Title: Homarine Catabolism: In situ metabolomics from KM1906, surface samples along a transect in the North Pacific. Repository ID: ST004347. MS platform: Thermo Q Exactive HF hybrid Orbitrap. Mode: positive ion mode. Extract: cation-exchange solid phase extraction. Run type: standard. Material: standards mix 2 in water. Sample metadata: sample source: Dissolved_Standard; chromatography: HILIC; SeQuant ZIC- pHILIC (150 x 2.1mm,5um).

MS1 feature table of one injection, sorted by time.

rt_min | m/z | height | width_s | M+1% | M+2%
10.00 | 225.095 | 6.1e4 | 13 | - | -
10.00 | 285.119 | 5.7e4 | 6 | - | -
10.00 | 190.957 | 5.2e4 | 54 | - | -
10.00 | 230.140 | 4.6e4 | 32 | - | -
10.00 | 158.081 | 4.5e4 | 15 | - | -
10.00 | 314.147 | 4.0e4 | 20 | - | -
10.00 | 144.066 | 3.9e4 | 43 | - | -
10.00 | 230.085 | 3.8e4 | 38 | - | -
10.00 | 195.138 | 2.4e4 | 5 | - | -
10.02 | 471.070 | 1.8e5 | 15 | - | -
10.02 | 173.081 | 7.3e4 | 19 | - | -
10.02 | 453.369 | 6.9e4 | 58 | - | -
10.02 | 284.197 | 5.0e4 | 64 | - | -
10.02 | 458.116 | 4.8e4 | 22 | - | -
10.02 | 489.181 | 4.7e4 | 9 | - | -
10.02 | 187.144 | 4.3e4 | 25 | - | -
10.02 | 285.094 | 4.2e4 | 13 | - | -
10.02 | 125.091 | 3.7e4 | 37 | - | -
10.02 | 499.063 | 3.4e4 | 5 | - | -
10.02 | 284.099 | 3.0e4 | 36 | - | -
10.03 | 156.138 | 1.2e5 | 42 | - | -
10.03 | 691.103 | 6.4e4 | 8 | - | -
10.03 | 294.119 | 4.5e4 | 7 | - | -
10.03 | 515.034 | 4.5e4 | 13 | - | -
10.03 | 108.045 | 4.4e4 | 10 | - | -
10.03 | 193.159 | 4.1e4 | 13 | - | -
10.03 | 329.280 | 3.7e4 | 36 | - | -
10.03 | 146.081 | 3.0e4 | 17 | - | -
10.03 | 269.211 | 2.7e4 | 47 | - | -
10.05 | 197.100 | 1.0e5 | 17 | - | -
10.05 | 218.103 | 4.5e4 | 46 | - | -
10.05 | 67.042 | 3.4e4 | 8 | - | -
10.05 | 167.070 | 2.6e4 | 6 | - | -
10.05 | 98.097 | 2.5e4 | 44 | - | -
10.06 | 236.149 | 1.0e5 | 20 | - | -
10.06 | 344.156 | 9.8e4 | 10 | - | -
10.06 | 390.019 | 6.4e4 | 14 | - | -
10.06 | 128.026 | 4.4e4 | 7 | - | -
10.06 | 154.012 | 3.9e4 | 12 | - | -
10.06 | 257.153 | 3.8e4 | 10 | - | -
10.06 | 242.072 | 3.4e4 | 5 | - | -
10.06 | 239.128 | 3.2e4 | 21 | - | -
10.08 | 354.051 | 6.1e4 | 38 | - | -
10.08 | 195.122 | 4.0e4 | 17 | - | -
10.08 | 81.071 | 3.8e4 | 100 | - | -
10.08 | 147.077 | 3.6e4 | 25 | - | -
10.08 | 294.207 | 3.1e4 | 14 | - | -
10.08 | 84.081 | 2.5e4 | 7 | - | -
10.09 | 60.058 | 1.0e5 | 11 | - | -
10.09 | 252.144 | 4.0e4 | 9 | - | -
10.09 | 92.059 | 3.1e4 | 5 | - | -
10.09 | 60.082 | 2.7e4 | 6 | - | -
10.09 | 173.057 | 2.7e4 | 8 | - | -
10.11 | 131.118 | 2.9e4 | 11 | - | -
10.12 | 131.082 | 1.1e5 | 23 | - | -
10.12 | 409.064 | 4.9e4 | 12 | - | -
10.12 | 446.015 | 4.1e4 | 8 | - | -
10.12 | 136.043 | 3.4e4 | 19 | - | -
10.12 | 118.050 | 3.2e4 | 25 | - | -
10.12 | 122.060 | 3.1e4 | 25 | - | -
10.12 | 98.024 | 3.0e4 | 12 | - | -
10.12 | 393.090 | 2.9e4 | 5 | - | -
10.12 | 154.086 | 2.9e4 | 83 | - | -
10.12 | 396.395 | 2.8e4 | 11 | - | -
10.14 | 183.102 | 3.2e4 | 10 | - | -
10.14 | 196.081 | 3.1e4 | 19 | - | -
10.14 | 160.023 | 3.0e4 | 41 | - | -
10.14 | 389.042 | 2.6e4 | 7 | - | -
10.14 | 230.175 | 2.5e4 | 41 | - | -
10.14 | 131.163 | 2.4e4 | 5 | - | -
10.16 | 208.128 | 3.8e4 | 72 | - | -
10.16 | 435.103 | 3.7e4 | 10 | - | -
10.16 | 340.349 | 3.4e4 | 27 | - | -
10.16 | 270.148 | 3.2e4 | 12 | - | -
10.16 | 121.032 | 3.1e4 | 14 | - | -
10.16 | 137.046 | 2.8e4 | 30 | - | -
10.16 | 183.138 | 2.5e4 | 16 | - | -
10.17 | 368.426 | 3.5e4 | 27 | - | -
10.17 | 132.965 | 3.4e4 | 69 | - | -
10.17 | 203.139 | 2.7e4 | 45 | - | -
10.19 | 229.073 | 3.9e4 | 43 | - | -
10.19 | 170.154 | 2.8e4 | 12 | - | -
10.19 | 355.369 | 2.7e4 | 15 | - | -
10.19 | 244.093 | 2.7e4 | 12 | - | -
10.19 | 514.225 | 2.5e4 | 7 | - | -
10.19 | 306.081 | 2.5e4 | 9 | - | -
10.20 | 60.058 | 8.1e4 | 6 | - | -
10.20 | 368.098 | 3.0e4 | 16 | - | -
10.23 | 385.094 | 4.5e4 | 17 | - | -
10.23 | 167.070 | 2.5e4 | 17 | - | -
10.25 | 134.019 | 3.3e4 | 11 | - | -
10.25 | 127.112 | 2.5e4 | 11 | - | -
10.25 | 121.065 | 2.5e4 | 23 | - | -
10.26 | 270.036 | 2.8e4 | 11 | - | -
10.28 | 156.048 | 1.8e5 | 18 | - | -
10.28 | 110.060 | 1.1e5 | 20 | - | -
10.28 | 93.070 | 3.5e4 | 44 | - | -
10.28 | 162.076 | 3.2e4 | 37 | - | -
10.28 | 326.908 | 2.5e4 | 9 | - | -
10.28 | 257.153 | 2.5e4 | 7 | - | -
10.28 | 85.077 | 2.5e4 | 29 | - | -
10.30 | 202.053 | 1.5e5 | 17 | - | -
10.30 | 226.072 | 9.0e4 | 13 | - | -
10.30 | 265.177 | 5.2e4 | 38 | - | -
10.30 | 126.092 | 2.9e4 | 12 | - | -
10.30 | 143.107 | 2.7e4 | 28 | - | -
10.30 | 66.035 | 2.6e4 | 7 | - | -
10.30 | 115.076 | 2.5e4 | 15 | - | -
10.31 | 174.059 | 8.9e4 | 19 | - | -
10.31 | 298.041 | 3.5e4 | 14 | - | -
10.31 | 159.121 | 3.0e4 | 26 | - | -
10.31 | 531.142 | 2.8e4 | 28 | - | -
10.31 | 226.108 | 2.7e4 | 13 | - | -
10.31 | 355.125 | 2.5e4 | 28 | - | -
10.33 | 248.054 | 5.9e4 | 13 | - | -
10.33 | 286.010 | 5.4e4 | 14 | - | -
10.33 | 188.128 | 3.3e4 | 32 | - | -
10.33 | 109.065 | 3.2e4 | 11 | - | -
10.34 | 227.089 | 7.6e4 | 55 | - | -
10.34 | 189.087 | 5.0e4 | 86 | - | -
10.36 | 123.081 | 4.6e4 | 73 | - | -
10.36 | 121.102 | 3.0e4 | 53 | - | -
10.39 | 688.115 | 9.6e4 | 17 | - | -
10.41 | 95.050 | 9.9e4 | 60 | - | -
10.41 | 215.164 | 3.2e4 | 53 | - | -
10.41 | 391.961 | 3.1e4 | 43 | - | -
10.41 | 187.060 | 3.0e4 | 19 | - | -
10.41 | 199.133 | 2.4e4 | 10 | - | -
10.42 | 710.097 | 3.9e4 | 14 | - | -
10.42 | 159.065 | 2.5e4 | 26 | - | -
10.44 | 111.067 | 3.6e4 | 16 | - | -
10.44 | 137.059 | 2.7e4 | 9 | - | -
10.46 | 112.062 | 1.5e5 | 12 | - | -
10.47 | 218.064 | 5.3e4 | 32 | - | -
10.47 | 668.138 | 4.0e4 | 19 | - | -
10.49 | 278.903 | 3.4e4 | 24 | - | -
10.49 | 689.118 | 2.6e4 | 10 | - | -
10.49 | 71.050 | 2.4e4 | 7 | - | -
10.50 | 680.481 | 2.8e4 | 31 | - | -
10.50 | 188.948 | 2.5e4 | 14 | - | -
10.52 | 211.079 | 5.9e4 | 15 | - | -
10.52 | 234.918 | 4.3e4 | 36 | - | -
10.52 | 126.055 | 3.5e4 | 15 | - | -
10.52 | 333.570 | 2.8e4 | 17 | - | -
10.52 | 218.937 | 2.7e4 | 15 | - | -
10.52 | 205.071 | 2.4e4 | 5 | - | -
10.54 | 228.056 | 4.1e4 | 19 | - | -
10.54 | 196.081 | 3.0e4 | 10 | - | -
10.54 | 108.045 | 3.0e4 | 66 | - | -
10.55 | 408.170 | 3.5e4 | 25 | - | -
10.55 | 168.946 | 3.3e4 | 20 | - | -
10.55 | 98.061 | 2.6e4 | 13 | - | -
10.57 | 213.037 | 8.7e4 | 16 | - | -
10.57 | 341.104 | 3.6e4 | 63 | - | -
10.57 | 151.076 | 2.5e4 | 26 | - | -
10.58 | 208.109 | 6.3e4 | 22 | - | -
10.58 | 263.012 | 4.5e4 | 11 | - | -
10.58 | 294.952 | 4.0e4 | 39 | - | -
10.58 | 233.040 | 3.4e4 | 19 | - | -
10.58 | 205.086 | 3.1e4 | 15 | - | -
10.58 | 216.980 | 2.9e4 | 17 | - | -
10.60 | 276.003 | 1.1e5 | 18 | - | -
10.60 | 396.917 | 4.0e4 | 34 | - | -
10.61 | 241.030 | 1.6e5 | 31 | - | -
10.61 | 140.144 | 3.0e4 | 46 | - | -
10.63 | 91.055 | 1.1e5 | 82 | - | -
10.63 | 257.064 | 5.4e4 | 21 | - | -
10.63 | 176.092 | 3.2e4 | 83 | - | -
10.63 | 306.081 | 2.6e4 | 20 | - | -
10.63 | 148.039 | 2.5e4 | 8 | - | -
10.64 | 209.101 | 3.5e4 | 19 | - | -
10.64 | 340.349 | 2.8e4 | 11 | - | -
10.64 | 116.035 | 2.4e4 | 11 | - | -
10.66 | 225.056 | 4.1e4 | 27 | - | -
10.66 | 234.134 | 3.3e4 | 36 | - | -
10.66 | 304.248 | 2.5e4 | 19 | - | -
10.66 | 227.212 | 2.4e4 | 14 | - | -
10.68 | 206.103 | 3.7e4 | 25 | - | -
10.69 | 211.058 | 1.8e5 | 21 | - | -
10.69 | 145.086 | 1.3e5 | 20 | - | -
10.69 | 60.058 | 8.9e4 | 18 | - | -
10.69 | 602.184 | 4.6e4 | 10 | - | -
10.69 | 229.068 | 3.4e4 | 17 | - | -
10.69 | 227.164 | 2.5e4 | 11 | - | -
10.69 | 193.134 | 2.5e4 | 9 | - | -
10.71 | 171.065 | 4.9e4 | 22 | - | -
10.71 | 216.095 | 4.4e4 | 72 | - | -
10.71 | 98.024 | 2.8e4 | 20 | - | -
10.74 | 157.036 | 1.6e5 | 19 | - | -
10.74 | 188.092 | 7.1e4 | 20 | - | -
10.74 | 180.010 | 6.1e4 | 18 | - | -
10.74 | 316.189 | 4.8e4 | 44 | - | -
10.74 | 418.037 | 4.2e4 | 22 | - | -
10.74 | 510.048 | 4.2e4 | 13 | - | -
10.74 | 193.095 | 2.9e4 | 41 | - | -
10.74 | 118.050 | 2.8e4 | 30 | - | -
10.74 | 213.160 | 2.8e4 | 48 | - | -
10.74 | 213.149 | 2.8e4 | 44 | - | -
10.74 | 284.295 | 2.7e4 | 30 | - | -
10.74 | 142.086 | 2.7e4 | 16 | - | -
10.75 | 138.022 | 1.5e5 | 20 | - | -
10.75 | 333.040 | 1.1e5 | 16 | - | -
10.75 | 355.022 | 6.7e4 | 13 | - | -
10.75 | 162.041 | 5.5e4 | 21 | - | -
10.75 | 158.037 | 3.6e4 | 22 | - | -
10.75 | 183.138 | 3.1e4 | 29 | - | -
10.75 | 201.992 | 3.1e4 | 16 | - | -
10.75 | 366.109 | 2.6e4 | 15 | - | -
10.75 | 125.060 | 2.5e4 | 25 | - | -
10.75 | 117.103 | 2.5e4 | 6 | - | -
10.77 | 323.022 | 4.9e4 | 15 | - | -
10.77 | 536.166 | 3.1e4 | 9 | - | -
10.77 | 142.004 | 3.0e4 | 45 | - | -
10.77 | 191.164 | 2.8e4 | 19 | - | -
10.79 | 203.074 | 1.4e5 | 24 | - | -
10.79 | 184.023 | 1.3e5 | 23 | - | -
10.79 | 488.066 | 5.8e4 | 17 | - | -
10.79 | 396.055 | 4.4e4 | 15 | - | -
10.79 | 105.070 | 3.4e4 | 101 | - | -
10.79 | 157.032 | 3.3e4 | 23 | - | -
10.79 | 211.096 | 3.2e4 | 76 | - | -
10.79 | 147.080 | 3.0e4 | 28 | - | -
10.79 | 67.042 | 3.0e4 | 47 | - | -
10.79 | 189.113 | 2.7e4 | 21 | - | -
10.80 | 311.058 | 9.7e4 | 15 | - | -
10.80 | 173.059 | 7.5e4 | 19 | - | -
10.80 | 269.035 | 7.0e4 | 92 | - | -
10.80 | 203.067 | 6.9e4 | 20 | - | -
10.80 | 87.092 | 4.2e4 | 60 | - | -
10.80 | 680.481 | 3.9e4 | 26 | - | -
10.80 | 266.173 | 3.6e4 | 61 | - | -
10.80 | 243.084 | 3.4e4 | 27 | - | -
10.80 | 134.081 | 3.0e4 | 6 | - | -
10.80 | 206.005 | 3.0e4 | 23 | - | -
10.80 | 241.023 | 2.9e4 | 13 | - | -
10.80 | 399.912 | 2.4e4 | 9 | - | -
10.82 | 219.041 | 1.0e5 | 20 | - | -
10.82 | 60.058 | 8.6e4 | 13 | - | -
10.82 | 265.052 | 5.5e4 | 16 | - | -
10.82 | 244.101 | 4.6e4 | 19 | - | -
10.82 | 193.989 | 4.1e4 | 19 | - | -
10.82 | 215.971 | 4.0e4 | 20 | - | -
10.82 | 181.078 | 3.6e4 | 12 | - | -
10.82 | 368.425 | 3.6e4 | 50 | - | -
10.82 | 358.201 | 2.8e4 | 8 | - | -
10.82 | 222.097 | 2.6e4 | 9 | - | -
10.83 | 86.097 | 8.2e4 | 30 | - | -
10.83 | 255.084 | 7.4e4 | 19 | - | -
10.83 | 60.082 | 5.7e4 | 30 | - | -
10.83 | 377.004 | 4.9e4 | 15 | - | -
10.83 | 112.076 | 3.1e4 | 6 | - | -
10.83 | 235.081 | 3.0e4 | 11 | - | -
10.83 | 149.931 | 2.8e4 | 36 | - | -
10.83 | 84.081 | 2.7e4 | 28 | - | -
10.83 | 288.290 | 2.5e4 | 14 | - | -
10.85 | 88.048 | 1.3e5 | 21 | - | -
10.85 | 64.017 | 8.6e4 | 41 | - | -
10.85 | 221.979 | 6.5e4 | 22 | - | -
10.85 | 155.070 | 3.7e4 | 104 | - | -
10.86 | 147.115 | 1.0e5 | 24 | - | -
10.86 | 178.123 | 3.4e4 | 67 | - | -
10.86 | 161.092 | 3.2e4 | 37 | - | -
10.86 | 135.117 | 2.6e4 | 16 | - | -
10.86 | 384.359 | 2.5e4 | 8 | - | -
10.88 | 77.039 | 4.3e4 | 44 | - | -
10.88 | 147.931 | 2.6e4 | 15 | - | -
10.88 | 381.947 | 2.5e4 | 9 | - | -
10.89 | 99.045 | 5.0e4 | 18 | - | -
10.89 | 197.154 | 3.4e4 | 64 | - | -
10.89 | 294.005 | 3.3e4 | 20 | - | -
10.89 | 151.112 | 3.2e4 | 15 | - | -
10.89 | 164.067 | 3.0e4 | 17 | - | -
10.89 | 309.315 | 3.0e4 | 25 | - | -
10.89 | 202.144 | 2.8e4 | 15 | - | -
10.89 | 198.149 | 2.7e4 | 9 | - | -
10.89 | 111.067 | 2.6e4 | 11 | - | -
10.89 | 204.054 | 2.6e4 | 20 | - | -
10.91 | 153.991 | 5.5e4 | 17 | - | -
10.91 | 227.244 | 4.0e4 | 15 | - | -
10.91 | 180.073 | 3.8e4 | 18 | - | -
10.91 | 115.076 | 3.0e4 | 102 | - | -
10.91 | 146.577 | 2.8e4 | 13 | - | -
10.91 | 281.248 | 2.6e4 | 8 | - | -
10.91 | 122.060 | 2.6e4 | 11 | - | -
10.92 | 92.017 | 7.3e4 | 11 | - | -
10.92 | 174.113 | 3.5e4 | 141 | - | -
10.92 | 186.076 | 3.2e4 | 20 | - | -
10.92 | 145.660 | 3.0e4 | 20 | - | -
10.92 | 230.175 | 3.0e4 | 26 | - | -
10.94 | 429.016 | 3.2e4 | 16 | - | -
10.94 | 322.910 | 2.8e4 | 14 | - | -
10.94 | 269.211 | 2.7e4 | 15 | - | -
10.94 | 160.023 | 2.6e4 | 10 | - | -
10.96 | 268.015 | 1.6e5 | 347 | - | -
10.96 | 120.066 | 7.6e4 | 26 | - | -
10.96 | 243.048 | 7.3e4 | 16 | - | -
10.96 | 188.005 | 4.7e4 | 18 | - | -
10.96 | 170.118 | 2.8e4 | 32 | - | -
10.96 | 245.194 | 2.7e4 | 16 | - | -
10.96 | 146.081 | 2.6e4 | 9 | - | -
10.96 | 149.931 | 2.5e4 | 10 | - | -
10.97 | 60.058 | 9.1e4 | 4 | - | -
10.97 | 147.077 | 3.2e4 | 27 | - | -
10.97 | 218.103 | 2.9e4 | 10 | - | -
10.97 | 109.065 | 2.5e4 | 40 | - | -
10.99 | 231.024 | 4.8e4 | 16 | - | -
10.99 | 214.180 | 4.1e4 | 119 | - | -
10.99 | 205.086 | 2.9e4 | 9 | - | -
11.00 | 91.042 | 4.1e4 | 89 | - | -
11.00 | 169.050 | 3.3e4 | 9 | - | -
11.00 | 284.099 | 2.6e4 | 9 | - | -
11.00 | 172.153 | 2.4e4 | 22 | - | -
11.02 | 209.042 | 1.6e5 | 14 | 15 | -
11.02 | 91.051 | 4.0e4 | 91 | - | -
11.02 | 208.021 | 2.8e4 | 7 | - | -
11.03 | 62.983 | 1.4e5 | 124 | - | -
11.03 | 411.990 | 8.0e4 | 119 | - | -
11.03 | 340.349 | 3.0e4 | 46 | - | -
11.05 | 355.935 | 1.2e5 | 142 | - | -
11.05 | 112.980 | 9.4e4 | 32 | - | -
11.05 | 223.977 | 6.6e4 | 113 | - | -
11.05 | 400.888 | 6.0e4 | 19 | - | -
11.05 | 226.069 | 3.5e4 | 13 | - | -
11.05 | 253.006 | 2.5e4 | 8 | - | -
11.06 | 204.087 | 1.6e5 | 16 | - | -
11.06 | 160.074 | 9.5e4 | 13 | - | -
11.06 | 261.121 | 8.1e4 | 62 | - | -
11.06 | 199.058 | 4.2e4 | 44 | - | -
11.06 | 239.128 | 3.8e4 | 48 | - | -
11.06 | 101.060 | 3.7e4 | 85 | - | -
11.06 | 311.295 | 3.1e4 | 5 | - | -
11.06 | 246.170 | 2.9e4 | 34 | - | -
11.06 | 111.067 | 2.6e4 | 11 | - | -
11.06 | 133.097 | 2.6e4 | 15 | - | -
11.08 | 112.062 | 1.1e5 | 15 | - | -
11.08 | 113.071 | 1.0e5 | 17 | - | -
11.08 | 292.015 | 6.0e4 | 129 | - | -
11.08 | 217.130 | 5.3e4 | 14 | - | -
11.08 | 382.130 | 5.2e4 | 120 | - | -
11.08 | 188.128 | 3.3e4 | 21 | - | -
11.08 | 391.961 | 3.2e4 | 19 | - | -
11.09 | 278.903 | 2.8e4 | 26 | - | -
11.11 | 144.102 | 5.1e4 | 26 | - | -
11.11 | 168.946 | 3.6e4 | 40 | - | -
11.11 | 106.066 | 2.5e4 | 20 | - | -
11.11 | 427.050 | 2.4e4 | 12 | - | -
11.11 | 128.071 | 2.4e4 | 6 | - | -
11.12 | 152.071 | 3.1e4 | 17 | - | -
11.14 | 87.092 | 3.8e4 | 13 | - | -
11.14 | 139.027 | 3.2e4 | 49 | - | -
11.14 | 534.017 | 2.9e4 | 15 | - | -
11.15 | 392.035 | 1.2e5 | 17 | - | -
11.15 | 413.988 | 4.1e4 | 73 | - | -
11.15 | 376.061 | 3.8e4 | 13 | - | -
11.15 | 414.017 | 3.6e4 | 13 | - | -
11.15 | 92.071 | 2.5e4 | 17 | - | -
11.17 | 426.048 | 1.4e5 | 19 | - | -
11.17 | 203.176 | 5.2e4 | 21 | - | -
11.17 | 354.079 | 5.0e4 | 17 | - | -
11.17 | 85.052 | 3.7e4 | 18 | - | -
11.17 | 205.086 | 3.7e4 | 45 | - | -
11.17 | 108.081 | 3.3e4 | 56 | - | -
11.17 | 137.046 | 3.1e4 | 8 | - | -
11.17 | 355.369 | 2.9e4 | 7 | - | -
11.19 | 144.928 | 4.4e4 | 36 | - | -
11.19 | 164.067 | 3.0e4 | 11 | - | -
11.19 | 84.081 | 2.6e4 | 10 | - | -
11.19 | 289.249 | 2.5e4 | 10 | - | -
11.20 | 154.069 | 3.2e4 | 14 | - | -
11.20 | 198.149 | 2.9e4 | 34 | - | -
11.22 | 448.030 | 5.6e4 | 17 | - | -
11.22 | 398.042 | 5.0e4 | 19 | - | -
11.22 | 559.159 | 2.5e4 | 8 | - | -
11.23 | 60.058 | 1.2e5 | 10 | - | -
11.23 | 153.994 | 4.2e4 | 78 | - | -
11.23 | 315.301 | 3.0e4 | 19 | - | -
11.23 | 249.961 | 2.9e4 | 20 | - | -
11.23 | 316.285 | 2.6e4 | 14 | - | -
11.25 | 136.062 | 1.8e5 | 38 | - | -
11.25 | 115.123 | 9.2e4 | 103 | - | -
11.25 | 192.025 | 8.5e4 | 16 | - | -
11.25 | 410.166 | 5.9e4 | 12 | - | -
11.25 | 161.129 | 3.5e4 | 55 | - | -
11.25 | 438.199 | 3.4e4 | 21 | - | -
11.25 | 227.242 | 3.2e4 | 15 | - | -
11.25 | 176.051 | 2.9e4 | 15 | - | -
11.25 | 67.042 | 2.5e4 | 23 | - | -
11.25 | 143.107 | 2.5e4 | 23 | - | -
11.25 | 191.111 | 2.5e4 | 8 | - | -
11.25 | 142.086 | 2.5e4 | 5 | - | -
11.26 | 415.121 | 1.2e5 | 13 | - | -
11.26 | 170.043 | 5.2e4 | 17 | - | -
11.26 | 324.077 | 4.6e4 | 87 | - | -
11.26 | 132.965 | 3.3e4 | 7 | - | -
11.26 | 89.060 | 2.6e4 | 10 | - | -
11.26 | 189.114 | 2.6e4 | 6 | - | -
11.28 | 265.004 | 1.5e5 | 183 | - | -
11.28 | 333.064 | 1.2e5 | 15 | - | -
11.28 | 178.123 | 4.0e4 | 95 | - | -
11.28 | 243.084 | 3.0e4 | 10 | - | -
